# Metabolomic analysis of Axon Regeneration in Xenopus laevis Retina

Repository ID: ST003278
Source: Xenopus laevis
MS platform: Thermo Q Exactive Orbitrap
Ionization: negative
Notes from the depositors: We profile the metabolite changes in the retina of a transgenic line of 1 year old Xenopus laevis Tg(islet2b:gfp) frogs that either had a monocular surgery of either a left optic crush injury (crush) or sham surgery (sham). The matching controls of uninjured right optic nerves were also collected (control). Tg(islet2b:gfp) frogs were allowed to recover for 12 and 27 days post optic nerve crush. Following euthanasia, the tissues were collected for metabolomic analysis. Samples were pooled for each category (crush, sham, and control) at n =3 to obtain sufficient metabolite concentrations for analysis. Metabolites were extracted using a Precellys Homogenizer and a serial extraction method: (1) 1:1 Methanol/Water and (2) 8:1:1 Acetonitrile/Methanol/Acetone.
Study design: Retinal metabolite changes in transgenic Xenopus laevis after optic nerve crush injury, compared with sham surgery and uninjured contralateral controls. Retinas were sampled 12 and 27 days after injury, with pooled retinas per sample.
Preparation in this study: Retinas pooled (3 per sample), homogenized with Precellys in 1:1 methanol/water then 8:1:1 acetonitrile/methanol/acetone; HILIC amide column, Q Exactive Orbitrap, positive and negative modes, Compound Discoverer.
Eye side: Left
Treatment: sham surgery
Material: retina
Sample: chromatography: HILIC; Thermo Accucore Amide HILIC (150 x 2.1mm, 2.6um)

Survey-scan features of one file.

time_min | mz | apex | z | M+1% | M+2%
6.41 | 82.9706 | 3.0e4 | - | - | -
6.41 | 105.0181 | 2.4e4 | - | - | -
6.41 | 92.0058 | 2.0e4 | - | - | -
6.41 | 89.0231 | 1.6e4 | - | - | -
6.41 | 82.9528 | 9.7e3 | - | - | -
6.41 | 196.9465 | 7.7e3 | - | - | -
6.41 | 93.0067 | 7.2e3 | - | - | -
6.41 | 218.0932 | 7.1e3 | - | - | -
6.41 | 92.9267 | 6.9e3 | - | - | -
6.41 | 94.9238 | 5.9e3 | - | - | -
6.41 | 210.0613 | 4.5e3 | - | - | -
6.41 | 135.0289 | 3.5e3 | - | - | -
6.41 | 107.9926 | 2.5e3 | - | - | -
6.41 | 158.9902 | 2.4e3 | - | - | -
6.41 | 130.9565 | 2.0e3 | - | - | -
6.41 | 186.9175 | 2.0e3 | - | - | -
6.41 | 789.4137 | 1.8e3 | - | - | -
6.41 | 174.8642 | 1.4e3 | - | - | -
6.47 | 172.0872 | 3.0e4 | 1 | 10 | -
6.47 | 128.9585 | 1.6e4 | - | - | -
6.47 | 170.9435 | 1.3e4 | - | - | -
6.47 | 132.8668 | 1.2e4 | - | - | -
6.47 | 316.9480 | 9.8e3 | - | - | -
6.47 | 258.9159 | 7.6e3 | - | - | -
6.47 | 189.9310 | 4.8e3 | - | - | -
6.47 | 130.0611 | 4.3e3 | - | - | -
6.47 | 228.9026 | 3.4e3 | - | - | -
6.47 | 248.8870 | 3.4e3 | - | - | -
6.47 | 146.9377 | 2.9e3 | - | - | -
6.47 | 174.9553 | 2.6e3 | - | - | -
6.47 | 198.0491 | 2.0e3 | - | - | -
6.47 | 452.9231 | 1.9e3 | - | - | -
6.48 | 164.8353 | 1.6e4 | - | - | -
6.48 | 190.9279 | 1.6e4 | - | - | -
6.48 | 208.0642 | 1.4e4 | - | - | -
6.48 | 170.8701 | 1.3e4 | - | - | -
6.48 | 238.9315 | 8.8e3 | - | - | -
6.48 | 172.8671 | 7.0e3 | - | - | -
6.48 | 134.8638 | 7.0e3 | - | - | -
6.48 | 264.9346 | 5.4e3 | - | - | -
6.48 | 157.0109 | 5.1e3 | - | - | -
6.48 | 134.8650 | 5.0e3 | - | - | -
6.48 | 127.0002 | 4.3e3 | - | - | -
6.48 | 384.9356 | 4.1e3 | - | - | -
6.48 | 306.9193 | 3.9e3 | - | - | -
6.48 | 136.8620 | 3.2e3 | - | - | -
6.48 | 230.8998 | 2.5e3 | - | - | -
6.48 | 789.3892 | 2.0e3 | - | - | -
6.50 | 180.8990 | 6.8e3 | - | - | -
6.59 | 164.8353 | 3.7e4 | - | - | -
6.59 | 248.9604 | 2.7e4 | - | - | -
6.59 | 102.9556 | 2.6e4 | - | - | -
6.59 | 128.9585 | 2.5e4 | - | - | -
6.59 | 170.8701 | 2.4e4 | - | - | -
6.59 | 208.0643 | 1.7e4 | - | - | -
6.59 | 172.8672 | 1.7e4 | - | - | -
6.59 | 180.8990 | 1.5e4 | - | - | -
6.59 | 170.9435 | 1.4e4 | - | - | -
6.59 | 238.9316 | 1.4e4 | - | - | -
6.59 | 258.9160 | 1.2e4 | - | - | -
6.59 | 134.8638 | 1.2e4 | - | - | -
6.59 | 124.0063 | 1.1e4 | - | - | -
6.59 | 105.0181 | 1.1e4 | - | - | -
6.59 | 196.9465 | 8.3e3 | - | - | -
6.59 | 215.0324 | 7.7e3 | - | - | -
6.59 | 158.8459 | 7.3e3 | - | - | -
6.59 | 264.9346 | 6.9e3 | - | - | -
6.59 | 157.0110 | 6.1e3 | - | - | -
6.59 | 326.9035 | 6.1e3 | - | - | -
6.59 | 210.0612 | 5.6e3 | - | - | -
6.59 | 172.9406 | 5.5e3 | - | - | -
6.59 | 146.9377 | 5.5e3 | - | - | -
6.59 | 204.9436 | 5.4e3 | - | - | -
6.59 | 127.0002 | 5.3e3 | - | - | -
6.59 | 221.0526 | 4.8e3 | - | - | -
6.59 | 332.9222 | 4.7e3 | - | - | -
6.59 | 182.8960 | 4.7e3 | - | - | -
6.59 | 118.9296 | 4.6e3 | - | - | -
6.59 | 137.0081 | 4.5e3 | - | - | -
6.59 | 306.9193 | 4.1e3 | - | - | -
6.59 | 129.9747 | 3.8e3 | - | - | -
6.59 | 257.9191 | 3.6e3 | - | - | -
6.59 | 194.9882 | 3.3e3 | - | - | -
6.59 | 374.9067 | 3.2e3 | - | - | -
6.59 | 217.0296 | 3.0e3 | - | - | -
6.59 | 316.8747 | 2.9e3 | - | - | -
6.59 | 262.9763 | 2.8e3 | - | - | -
6.59 | 250.8841 | 2.3e3 | - | - | -
6.59 | 84.9499 | 2.1e3 | - | - | -
6.59 | 394.8910 | 1.6e3 | - | - | -
6.59 | 120.9267 | 1.5e3 | - | - | -
6.61 | 82.9528 | 6.4e3 | - | - | -
6.61 | 92.9268 | 5.4e3 | - | - | -
6.61 | 235.0835 | 1.7e3 | - | - | -
6.61 | 87.7135 | 1.5e3 | - | - | -
6.61 | 789.4168 | 1.5e3 | - | - | -
6.66 | 164.8353 | 2.1e4 | - | - | -
6.66 | 128.9585 | 1.4e4 | - | - | -
6.66 | 134.8639 | 1.1e4 | - | - | -
6.66 | 238.9315 | 9.3e3 | - | - | -
6.66 | 102.9555 | 6.5e3 | - | - | -
6.66 | 126.8799 | 4.2e3 | - | - | -
6.66 | 127.0002 | 3.9e3 | - | - | -
6.66 | 179.9020 | 2.9e3 | - | - | -
6.66 | 87.7128 | 1.8e3 | - | - | -
6.69 | 87.7154 | 1.4e3 | - | - | -
6.75 | 172.0872 | 3.2e4 | 1 | 12 | -
6.75 | 170.8701 | 1.9e4 | - | - | -
6.75 | 134.8638 | 8.9e3 | - | - | -
6.75 | 210.0613 | 4.5e3 | - | - | -
6.75 | 248.8870 | 4.5e3 | - | - | -
6.76 | 80.9736 | 2.4e4 | - | - | -
6.76 | 82.9706 | 1.0e4 | - | - | -
6.76 | 218.0930 | 3.0e3 | - | - | -
6.78 | 180.9724 | 3.3e4 | 1 | 4 | -
6.78 | 248.9604 | 1.7e4 | - | - | -
6.78 | 238.9315 | 8.0e3 | - | - | -
6.78 | 316.9480 | 7.6e3 | - | - | -
6.78 | 208.9342 | 2.6e3 | - | - | -
6.78 | 296.8904 | 1.9e3 | - | - | -
6.78 | 330.9640 | 1.8e3 | - | - | -
6.78 | 452.9231 | 1.8e3 | - | - | -
6.78 | 87.7153 | 1.5e3 | - | - | -
6.78 | 162.9116 | 1.5e3 | - | - | -
6.78 | 230.8997 | 1.4e3 | - | - | -
6.80 | 264.9345 | 4.2e3 | - | - | -
6.80 | 127.0002 | 3.5e3 | - | - | -
6.80 | 169.8732 | 1.5e3 | - | - | -
6.83 | 102.9556 | 2.1e4 | - | - | -
6.83 | 92.0058 | 1.2e4 | - | - | -
6.83 | 105.0181 | 1.2e4 | - | - | -
6.83 | 82.9528 | 9.3e3 | - | - | -
6.83 | 89.0231 | 8.7e3 | - | - | -
6.83 | 93.0067 | 4.7e3 | - | - | -
6.83 | 218.0931 | 3.7e3 | - | - | -
6.85 | 164.8353 | 2.6e4 | - | - | -
6.85 | 172.8671 | 1.1e4 | - | - | -
6.85 | 180.8990 | 9.9e3 | - | - | -
6.85 | 158.8459 | 5.7e3 | - | - | -
6.85 | 182.8960 | 3.3e3 | - | - | -
6.94 | 162.8382 | 2.1e4 | - | - | -
6.94 | 80.9735 | 6.2e3 | - | - | -
7.01 | 172.0872 | 3.4e4 | - | - | -
7.01 | 102.9556 | 3.3e4 | - | - | -
7.01 | 164.8353 | 3.3e4 | - | - | -
7.01 | 82.9706 | 2.6e4 | - | - | -
7.01 | 248.9605 | 2.5e4 | - | - | -
7.01 | 208.0643 | 2.2e4 | - | - | -
7.01 | 170.8701 | 2.0e4 | - | - | -
7.01 | 128.9585 | 1.9e4 | - | - | -
7.01 | 92.0058 | 1.8e4 | - | - | -
7.01 | 170.9435 | 1.5e4 | - | - | -
7.01 | 172.8671 | 1.2e4 | - | - | -
7.01 | 89.0231 | 1.2e4 | - | - | -
7.01 | 82.9528 | 1.0e4 | - | - | -
7.01 | 316.9481 | 1.0e4 | - | - | -
7.01 | 134.8639 | 1.0e4 | - | - | -
7.01 | 238.9316 | 8.9e3 | - | - | -
7.01 | 196.9465 | 7.6e3 | - | - | -
7.01 | 93.0067 | 6.6e3 | - | - | -
7.01 | 210.0614 | 6.0e3 | - | - | -
7.01 | 248.8871 | 4.9e3 | - | - | -
7.01 | 264.9346 | 4.7e3 | - | - | -
7.01 | 306.9194 | 3.9e3 | - | - | -
7.01 | 129.9747 | 3.5e3 | - | - | -
7.01 | 158.9902 | 3.3e3 | - | - | -
7.01 | 235.0835 | 3.1e3 | - | - | -
7.01 | 332.9222 | 2.5e3 | - | - | -
7.01 | 247.8902 | 1.8e3 | - | - | -
7.03 | 789.4348 | 1.5e3 | - | - | -
7.03 | 87.7142 | 1.4e3 | - | - | -
7.06 | 172.9405 | 3.2e3 | - | - | -
7.11 | 128.9585 | 8.6e3 | - | - | -
7.11 | 169.8732 | 1.7e3 | - | - | -
7.13 | 164.8353 | 2.5e4 | - | - | -
7.13 | 132.8668 | 1.5e4 | - | - | -
7.13 | 170.8701 | 1.5e4 | - | - | -
7.13 | 134.8643 | 7.9e3 | - | - | -
7.13 | 316.9480 | 7.2e3 | - | - | -
7.13 | 180.8990 | 6.6e3 | - | - | -
7.13 | 124.0063 | 5.3e3 | - | - | -
7.13 | 204.9436 | 2.8e3 | - | - | -
7.13 | 126.8799 | 2.6e3 | - | - | -
7.13 | 128.8770 | 2.5e3 | - | - | -
7.13 | 316.8747 | 1.5e3 | - | - | -
7.13 | 87.7162 | 1.4e3 | - | - | -
7.15 | 127.0002 | 3.0e3 | - | - | -
7.15 | 136.9088 | 1.9e3 | - | - | -
7.15 | 188.9325 | 1.9e3 | - | - | -
7.20 | 87.7164 | 1.6e3 | - | - | -
7.25 | 91.0024 | 3.2e4 | - | - | -
7.27 | 87.7167 | 1.7e3 | - | - | -
7.29 | 80.9736 | 3.0e4 | - | - | -
7.29 | 89.0231 | 4.0e3 | - | - | -
7.30 | 180.9724 | 2.6e4 | - | - | -
7.30 | 128.9585 | 9.2e3 | - | - | -
7.30 | 92.0058 | 8.7e3 | - | - | -
7.30 | 170.9435 | 5.3e3 | - | - | -
7.30 | 137.0081 | 3.3e3 | - | - | -
7.30 | 87.7190 | 1.7e3 | - | - | -
